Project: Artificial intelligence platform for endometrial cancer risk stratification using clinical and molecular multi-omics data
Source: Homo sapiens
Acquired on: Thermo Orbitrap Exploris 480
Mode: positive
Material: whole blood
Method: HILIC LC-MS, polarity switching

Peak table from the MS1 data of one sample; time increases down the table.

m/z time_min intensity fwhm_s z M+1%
397.310 0.96 5.8e5 4 - -
515.446 0.96 5.3e5 30 - -
387.326 0.96 5.3e5 15 - -
561.488 0.97 4.5e6 30 - -
284.081 0.97 4.4e6 11 1 10
563.428 0.97 3.4e6 7 1 35
277.217 0.97 2.8e6 39 - -
533.456 0.97 2.4e6 25 1 36
505.425 0.97 2.1e6 42 - -
298.201 0.97 1.6e6 8 1 23
143.118 0.97 1.4e6 17 - -
305.157 0.97 1.3e6 17 - -
579.402 0.97 9.0e5 6 - -
439.164 0.97 8.4e5 12 - -
592.494 0.97 7.3e5 38 - -
285.124 0.97 7.3e5 6 - -
321.131 0.97 6.3e5 18 - -
547.436 0.98 2.0e6 5 1 29
133.086 0.98 1.8e6 15 - -
297.243 0.98 1.8e6 9 - -
207.174 0.98 1.5e6 5 - -
295.227 0.98 1.5e6 42 - -
189.164 0.98 1.3e6 6 - -
531.440 0.98 1.3e6 7 1 31
95.086 0.98 1.2e6 13 - -
529.383 0.98 1.2e6 5 - -
177.112 0.98 1.1e6 15 - -
541.462 0.98 1.1e6 26 - -
81.070 0.98 9.7e5 13 - -
569.418 0.98 9.5e5 4 - -
245.059 0.98 9.2e5 7 - -
493.388 0.98 8.5e5 23 - -
293.211 0.98 8.2e5 30 - -
457.368 0.98 8.1e5 9 - -
467.373 0.98 7.8e5 42 - -
571.435 0.98 7.5e5 14 - -
433.331 0.98 7.2e5 9 - -
272.259 0.98 6.9e5 8 - -
417.336 0.98 6.7e5 26 - -
113.046 0.98 6.5e5 43 - -
